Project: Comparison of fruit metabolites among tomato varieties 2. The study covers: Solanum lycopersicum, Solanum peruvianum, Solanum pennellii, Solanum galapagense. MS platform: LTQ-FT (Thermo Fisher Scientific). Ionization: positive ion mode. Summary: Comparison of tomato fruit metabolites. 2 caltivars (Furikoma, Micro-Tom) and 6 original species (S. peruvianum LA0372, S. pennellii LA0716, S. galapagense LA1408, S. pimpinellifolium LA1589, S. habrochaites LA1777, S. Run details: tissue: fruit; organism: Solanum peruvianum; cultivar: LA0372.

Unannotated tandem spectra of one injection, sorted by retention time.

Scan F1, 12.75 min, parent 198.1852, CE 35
83.099 : 10000
93.053 : 4424
100.124 : 3108
105.139 : 1013
107.124 : 5688
111.097 : 3145
128.173 : 2981
165.024 : 401
166.183 : 2590
168.133 : 417
170.198 : 511
180.153 : 6753
181.208 : 661

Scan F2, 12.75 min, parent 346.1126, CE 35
166.074 : 1410
184.060 : 10000

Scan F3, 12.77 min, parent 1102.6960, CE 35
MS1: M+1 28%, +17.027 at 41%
339.247 : 552
372.315 : 543
485.227 : 1312
486.298 : 1611
487.346 : 539
599.318 : 489
607.309 : 998
608.289 : 1046
647.283 : 1611
648.312 : 2756
665.222 : 5972
666.274 : 10000
860.415 : 418
892.413 : 1300
893.330 : 1123
971.090 : 511
971.697 : 668
989.224 : 516
1044.322 : 1941
1084.609 : 4019

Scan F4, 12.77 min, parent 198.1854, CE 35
85.059 : 974
91.044 : 583
96.092 : 856
98.016 : 434
98.967 : 635
105.122 : 1768
106.140 : 1337
109.080 : 1809
114.141 : 6006
125.166 : 2878
135.174 : 1957
137.161 : 623
152.148 : 881
154.115 : 608
163.149 : 2949
164.962 : 531
166.161 : 7280
180.203 : 10000
181.097 : 1515

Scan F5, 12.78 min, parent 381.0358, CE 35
311.910 : 3113
312.956 : 10000

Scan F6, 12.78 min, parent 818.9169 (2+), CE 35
472.240 : 1012
571.266 : 524
642.370 : 600
665.903 : 1396
680.007 : 4932
680.959 : 786
687.936 : 718
722.596 : 1144
736.592 : 7866
737.527 : 648
744.524 : 1576
777.962 : 4844
778.950 : 939
786.630 : 10000
787.468 : 1241
796.102 : 444
801.041 : 1967
801.906 : 785
808.359 : 649
994.461 : 1018
1065.470 : 1339
1066.421 : 864
1136.485 : 457
1164.497 : 4290
1165.540 : 2507
1221.524 : 834
1222.521 : 852
1358.630 : 997

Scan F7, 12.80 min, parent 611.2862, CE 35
195.068 : 1404
196.203 : 942
197.218 : 437
236.236 : 745
237.200 : 628
365.251 : 434
366.298 : 1046
367.238 : 1221
368.264 : 637
369.169 : 731
370.200 : 1172
397.202 : 3291
398.213 : 6914
399.242 : 8521
436.209 : 697
437.298 : 820
438.303 : 1255
448.241 : 1733
449.210 : 7119
450.240 : 10000
578.517 : 428
579.247 : 4609
593.216 : 583

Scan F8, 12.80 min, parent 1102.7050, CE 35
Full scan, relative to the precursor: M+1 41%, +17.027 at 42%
339.208 : 627
485.171 : 914
486.179 : 1541
487.151 : 584
505.326 : 519
607.275 : 565
608.324 : 1158
647.282 : 2150
648.255 : 2502
665.193 : 6440
666.335 : 10000
746.303 : 447
892.371 : 898
893.246 : 448
971.431 : 507
989.414 : 835
1044.426 : 3005
1084.051 : 497
1084.672 : 3745

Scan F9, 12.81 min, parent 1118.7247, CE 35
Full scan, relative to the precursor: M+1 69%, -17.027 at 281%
444.020 : 10000
681.806 : 3645
682.710 : 5732

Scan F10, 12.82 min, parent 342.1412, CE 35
180.141 : 10000
273.943 : 3047

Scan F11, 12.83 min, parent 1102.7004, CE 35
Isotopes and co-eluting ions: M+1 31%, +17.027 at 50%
339.312 : 405
485.309 : 1615
486.252 : 1680
487.316 : 556
514.362 : 525
607.341 : 475
608.354 : 1268
633.458 : 494
647.288 : 2053
648.287 : 2998
665.266 : 6333
666.379 : 10000
746.472 : 580
892.596 : 1588
893.422 : 767
971.423 : 730
989.453 : 624
1043.767 : 749
1044.541 : 2373
1083.961 : 489
1084.585 : 2932

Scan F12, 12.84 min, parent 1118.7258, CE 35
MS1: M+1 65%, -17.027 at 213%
597.212 : 10000
1059.553 : 9307

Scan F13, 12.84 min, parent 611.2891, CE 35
195.079 : 1509
196.103 : 834
197.154 : 497
236.186 : 517
237.262 : 708
365.262 : 653
366.225 : 973
367.225 : 1203
368.332 : 500
369.194 : 1016
370.190 : 925
397.333 : 3440
398.300 : 5933
399.282 : 8579
436.328 : 419
437.188 : 883
438.155 : 1237
448.226 : 2003
449.226 : 7642
450.304 : 10000
579.266 : 4541
594.342 : 783

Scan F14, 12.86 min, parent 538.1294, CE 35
231.202 : 771
306.091 : 1346
317.074 : 526
334.050 : 10000
409.069 : 6343
520.082 : 1042

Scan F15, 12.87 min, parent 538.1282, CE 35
231.146 : 827
306.049 : 1516
317.052 : 538
333.991 : 10000
409.088 : 6875
520.093 : 1320

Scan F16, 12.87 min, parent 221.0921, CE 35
175.193 : 4709
203.102 : 10000

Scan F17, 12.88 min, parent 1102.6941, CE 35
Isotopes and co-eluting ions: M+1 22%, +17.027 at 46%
339.354 : 1141
372.340 : 454
485.148 : 1316
486.205 : 3555
504.171 : 432
505.332 : 634
607.285 : 937
608.268 : 517
647.305 : 2773
648.349 : 3079
665.374 : 9600
666.374 : 10000
892.156 : 1531
893.442 : 1508
971.386 : 511
989.193 : 891
1044.426 : 2505
1084.481 : 4507

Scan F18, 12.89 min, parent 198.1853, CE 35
69.038 : 4478
71.095 : 1400
81.102 : 5630
82.005 : 573
83.051 : 10000
93.117 : 5220
95.125 : 5527
97.066 : 8354
98.972 : 424
105.105 : 527
109.141 : 1852
111.145 : 3342
121.116 : 4934
123.147 : 580
157.023 : 507
163.187 : 1067
170.171 : 437
180.142 : 3708
181.211 : 1147

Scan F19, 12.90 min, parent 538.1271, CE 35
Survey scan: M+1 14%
231.115 : 705
306.025 : 1409
317.055 : 558
334.058 : 10000
409.007 : 6084
520.132 : 920

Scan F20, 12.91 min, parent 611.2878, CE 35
195.111 : 1083
196.171 : 688
236.209 : 640
237.221 : 505
366.236 : 825
367.289 : 1022
368.229 : 422
369.199 : 699
370.247 : 992
397.215 : 3555
398.203 : 6406
399.295 : 8340
436.271 : 402
437.145 : 981
438.228 : 1157
448.167 : 1771
449.164 : 5830
450.213 : 10000
578.626 : 624
579.300 : 4324
593.300 : 504

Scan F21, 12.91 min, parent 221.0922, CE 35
175.127 : 6924
203.113 : 10000

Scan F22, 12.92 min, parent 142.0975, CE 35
98.031 : 10000
114.148 : 1588
124.140 : 2355
125.144 : 507
129.840 : 765

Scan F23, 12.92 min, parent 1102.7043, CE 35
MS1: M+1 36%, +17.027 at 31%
339.128 : 490
485.205 : 1713
486.273 : 2362
487.356 : 1039
607.338 : 417
608.388 : 1047
632.301 : 625
633.264 : 637
647.305 : 2487
648.303 : 2610
665.218 : 7217
666.209 : 10000
891.901 : 673
892.968 : 1415
971.535 : 504
989.520 : 1017
1044.259 : 2747
1084.547 : 4771

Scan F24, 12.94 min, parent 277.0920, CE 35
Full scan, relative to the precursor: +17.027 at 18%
115.075 : 10000
125.163 : 635
177.225 : 790
221.144 : 614
230.982 : 915
232.079 : 637
235.205 : 3799
241.291 : 795
248.989 : 1283
259.085 : 2175
270.170 : 432

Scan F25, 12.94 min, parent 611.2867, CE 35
194.993 : 1495
196.136 : 1099
197.155 : 510
236.261 : 836
237.162 : 627
338.226 : 424
365.188 : 653
366.262 : 1019
367.227 : 1150
368.317 : 454
369.214 : 656
370.205 : 703
397.213 : 4373
398.232 : 5957
399.214 : 9243
437.182 : 1013
438.186 : 1201
448.370 : 2002
449.186 : 6245
450.183 : 10000
579.294 : 4441
593.275 : 648
594.289 : 532

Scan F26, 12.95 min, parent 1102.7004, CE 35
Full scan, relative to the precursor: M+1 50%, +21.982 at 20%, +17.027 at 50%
339.201 : 953
391.327 : 616
485.168 : 1140
486.219 : 2512
487.207 : 451
505.449 : 402
514.431 : 426
608.313 : 759
647.298 : 1835
648.334 : 2573
665.203 : 6187
666.307 : 10000
746.453 : 515
892.366 : 872
893.466 : 894
971.340 : 1060
989.546 : 499
1044.265 : 3088
1074.433 : 521
1084.559 : 4531

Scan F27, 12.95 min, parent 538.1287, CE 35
231.043 : 580
305.960 : 1213
317.091 : 559
334.045 : 10000
409.129 : 7246
520.171 : 1401

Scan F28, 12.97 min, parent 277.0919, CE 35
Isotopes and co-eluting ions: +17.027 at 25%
125.079 : 812
134.113 : 459
137.142 : 838
143.104 : 408
175.215 : 822
176.188 : 782
187.112 : 539
189.037 : 684
204.947 : 1187
217.047 : 565
219.103 : 1049
221.007 : 836
231.129 : 2472
232.166 : 5010
235.265 : 10000
237.165 : 471
240.899 : 585
249.189 : 4019
259.213 : 2974
260.066 : 1196
260.866 : 858
262.102 : 490
267.706 : 634

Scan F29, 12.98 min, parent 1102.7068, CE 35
339.036 : 846
485.463 : 1399
486.324 : 1299
487.349 : 442
504.392 : 652
514.295 : 500
599.207 : 420
607.426 : 1052
608.380 : 614
647.294 : 2273
648.256 : 2678
665.184 : 6011
666.207 : 10000
746.377 : 533
834.385 : 410
874.667 : 527
891.346 : 476
892.333 : 776
893.275 : 1398
971.542 : 854
989.356 : 522
1044.382 : 2788
1074.193 : 780
1084.558 : 4766

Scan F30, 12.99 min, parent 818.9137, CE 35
472.208 : 868
657.615 : 435
666.135 : 2042
680.031 : 5552
680.943 : 714
688.445 : 697
722.524 : 1293
728.182 : 762
736.488 : 8179
737.451 : 701
744.307 : 1002
745.007 : 1074
769.491 : 502
777.985 : 5215
778.971 : 910
786.626 : 10000
787.492 : 1765
801.122 : 1392
801.939 : 676
808.446 : 656
809.689 : 857

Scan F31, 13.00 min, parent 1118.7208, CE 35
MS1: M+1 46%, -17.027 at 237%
648.220 : 2783
663.886 : 4116
1074.338 : 10000

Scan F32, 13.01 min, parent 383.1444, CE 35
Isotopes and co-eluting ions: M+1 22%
204.132 : 6113
221.044 : 10000
366.093 : 2151

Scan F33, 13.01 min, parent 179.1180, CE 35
117.039 : 471
121.068 : 1018
123.067 : 613
133.113 : 1782
135.063 : 512
136.117 : 420
137.004 : 705
137.983 : 2808
147.132 : 1852
151.057 : 2952
158.116 : 8989
161.160 : 10000
161.971 : 1184
166.936 : 2915
170.157 : 1298

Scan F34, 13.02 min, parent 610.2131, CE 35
174.077 : 519
195.093 : 2134
196.126 : 678
236.280 : 670
365.229 : 1410
366.292 : 1243
368.141 : 1689
369.351 : 1046
397.264 : 7808
398.237 : 10000
435.409 : 406
436.217 : 1368
437.273 : 1092
448.195 : 9409
449.192 : 9536
577.314 : 1436
578.391 : 3484
592.271 : 614
593.315 : 547

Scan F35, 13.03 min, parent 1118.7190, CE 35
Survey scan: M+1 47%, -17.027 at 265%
604.915 : 10000

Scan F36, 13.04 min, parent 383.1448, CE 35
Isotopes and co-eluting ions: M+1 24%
204.092 : 6299
221.074 : 10000
366.190 : 1750

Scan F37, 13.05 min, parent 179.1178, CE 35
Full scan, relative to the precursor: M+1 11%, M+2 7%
103.013 : 417
120.073 : 408
123.144 : 1030
125.063 : 502
133.179 : 2333
137.129 : 1586
138.066 : 6079
143.124 : 2465
147.078 : 1825
147.839 : 419
151.134 : 5278
158.184 : 6328
161.057 : 10000
162.078 : 1184
166.835 : 4504
169.938 : 1851

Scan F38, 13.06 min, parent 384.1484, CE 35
204.106 : 3462
205.102 : 6230
221.052 : 4922
222.072 : 10000
366.277 : 560
367.196 : 2651

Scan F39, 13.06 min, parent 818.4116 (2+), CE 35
308.248 : 592
455.179 : 562
472.154 : 822
571.377 : 437
642.217 : 674
666.038 : 2942
670.753 : 436
680.004 : 6426
722.464 : 1786
728.055 : 529
736.329 : 6094
736.984 : 2338
744.142 : 1098
744.992 : 765
777.763 : 3403
778.454 : 1727
786.581 : 10000
800.974 : 2144
994.442 : 1007
1065.477 : 1752
1066.438 : 717
1164.500 : 4563
1165.486 : 2043
1180.419 : 450
1221.465 : 1515
1222.560 : 663
1358.792 : 745
1359.772 : 581

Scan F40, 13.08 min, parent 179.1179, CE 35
121.051 : 493
125.102 : 676
133.147 : 3035
135.095 : 2089
137.110 : 1060
137.998 : 2500
146.958 : 924
151.100 : 2644
158.030 : 3062
161.073 : 10000
162.097 : 1242
166.892 : 2391

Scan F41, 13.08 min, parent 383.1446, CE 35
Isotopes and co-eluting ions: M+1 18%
204.145 : 5884
221.068 : 10000
314.956 : 591
366.126 : 1697

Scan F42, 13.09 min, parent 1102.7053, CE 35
485.562 : 1272
486.380 : 1621
607.321 : 1229
608.317 : 624
633.430 : 429
647.246 : 1923
648.308 : 2654
665.211 : 7319
666.315 : 10000
835.143 : 476
892.446 : 825
893.360 : 546
971.594 : 516
989.541 : 1160
1044.472 : 3247
1084.495 : 3418

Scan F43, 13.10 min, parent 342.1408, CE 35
180.111 : 10000

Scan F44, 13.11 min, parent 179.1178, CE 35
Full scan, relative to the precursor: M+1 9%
107.040 : 431
110.091 : 544
121.100 : 535
123.138 : 494
133.135 : 1931
135.033 : 801
137.130 : 1809
138.119 : 2256
143.157 : 967
146.953 : 475
151.110 : 2712
158.095 : 2236
161.147 : 10000
162.126 : 1440
166.879 : 982

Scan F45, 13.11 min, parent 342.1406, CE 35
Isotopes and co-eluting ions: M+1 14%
180.113 : 10000

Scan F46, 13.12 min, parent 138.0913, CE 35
121.049 : 10000

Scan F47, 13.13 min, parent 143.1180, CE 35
97.092 : 1038
101.961 : 3772
107.141 : 601
115.084 : 560
125.093 : 10000
134.117 : 455

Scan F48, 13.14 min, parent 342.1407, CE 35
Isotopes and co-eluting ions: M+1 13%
180.064 : 10000

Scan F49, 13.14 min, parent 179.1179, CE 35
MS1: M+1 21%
105.042 : 512
106.991 : 558
110.133 : 1058
121.104 : 767
132.939 : 3242
135.050 : 1316
137.182 : 5327
137.944 : 2416
143.078 : 1066
147.081 : 1715
147.865 : 691
151.181 : 2771
157.888 : 822
161.080 : 10000
162.084 : 2460
165.116 : 478

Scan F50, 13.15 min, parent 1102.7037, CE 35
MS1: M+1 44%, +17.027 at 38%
339.111 : 687
485.412 : 1085
486.221 : 1251
607.336 : 826
608.280 : 915
647.284 : 1530
648.294 : 2310
665.203 : 6538
666.217 : 10000
892.322 : 1017
893.301 : 632
971.313 : 452
989.442 : 894
1044.379 : 2013
1074.471 : 560
1084.580 : 4626

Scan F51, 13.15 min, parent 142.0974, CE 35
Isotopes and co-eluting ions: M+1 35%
96.106 : 522
97.945 : 10000
100.102 : 491
113.943 : 1561
124.139 : 2080
